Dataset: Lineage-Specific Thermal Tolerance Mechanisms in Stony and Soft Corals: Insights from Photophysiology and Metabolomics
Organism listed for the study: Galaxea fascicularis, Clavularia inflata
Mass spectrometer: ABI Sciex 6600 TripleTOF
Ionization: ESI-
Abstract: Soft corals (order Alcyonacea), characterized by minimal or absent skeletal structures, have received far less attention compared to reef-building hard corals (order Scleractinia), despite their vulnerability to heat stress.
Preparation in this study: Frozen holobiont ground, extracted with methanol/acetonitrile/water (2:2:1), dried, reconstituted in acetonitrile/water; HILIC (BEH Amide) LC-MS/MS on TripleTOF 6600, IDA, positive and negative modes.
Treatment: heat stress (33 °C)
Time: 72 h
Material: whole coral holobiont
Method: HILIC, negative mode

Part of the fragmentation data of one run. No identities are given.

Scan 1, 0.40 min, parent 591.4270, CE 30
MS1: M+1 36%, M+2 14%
- 591.424,1.000
- 563.394,0.005
- 335.187,0.010
- 307.157,0.020

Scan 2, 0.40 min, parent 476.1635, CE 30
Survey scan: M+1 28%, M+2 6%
- 421.224,0.031
- 279.070,0.031
- 226.073,0.019
- 180.028,0.097
- 156.065,1.000
- 150.990,0.034
- 133.004,0.022
- 126.057,0.015
- 124.040,0.214
- 112.039,0.040

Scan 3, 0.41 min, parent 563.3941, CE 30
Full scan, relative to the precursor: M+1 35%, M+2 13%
- 563.396,1.000
- 307.157,0.061

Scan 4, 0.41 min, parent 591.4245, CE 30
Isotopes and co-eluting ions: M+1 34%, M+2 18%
- 591.424,1.000
- 335.183,0.007
- 307.156,0.020

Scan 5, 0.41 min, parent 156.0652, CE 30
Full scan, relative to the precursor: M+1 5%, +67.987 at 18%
- 59.016,1.000

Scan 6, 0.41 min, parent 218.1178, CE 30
- 173.010,0.761
- 164.081,0.978
- 149.061,0.618
- 145.011,0.391
- 145.000,0.701
- 117.022,0.326
- 115.962,0.267
- 71.971,1.000
- 69.975,0.216
- 65.998,0.518

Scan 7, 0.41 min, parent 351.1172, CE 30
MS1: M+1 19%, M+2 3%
- 279.068,0.071
- 266.140,0.058
- 250.067,0.053
- 207.053,0.056
- 206.040,0.084
- 156.066,0.301
- 133.002,0.062
- 126.060,0.052
- 124.040,1.000
- 112.041,0.055

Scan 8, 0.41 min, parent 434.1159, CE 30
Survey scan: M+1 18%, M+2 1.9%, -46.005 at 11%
- 361.069,0.040
- 354.011,0.059
- 263.027,0.091
- 191.036,0.024
- 184.024,0.276
- 156.067,0.031
- 137.983,1.000
- 112.038,0.114
- 93.990,0.027
- 65.997,0.033

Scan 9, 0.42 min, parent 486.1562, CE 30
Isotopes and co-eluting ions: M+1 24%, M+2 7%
- 315.068,0.082
- 256.074,0.151
- 248.064,1.000
- 244.067,0.096
- 236.071,0.183
- 235.071,0.281
- 220.071,0.290
- 202.012,0.104
- 123.009,0.098
- 112.039,0.249

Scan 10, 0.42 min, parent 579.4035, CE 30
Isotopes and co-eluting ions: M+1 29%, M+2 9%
- 579.408,1.000
- 323.165,0.019

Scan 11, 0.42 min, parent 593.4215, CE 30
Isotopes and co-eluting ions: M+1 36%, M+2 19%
- 593.422,1.000
- 591.537,0.006
- 579.409,0.006
- 337.184,0.011
- 309.150,0.006

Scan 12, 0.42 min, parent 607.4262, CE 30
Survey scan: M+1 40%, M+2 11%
- 607.432,1.000
- 593.436,0.007
- 593.410,0.008
- 351.181,0.012
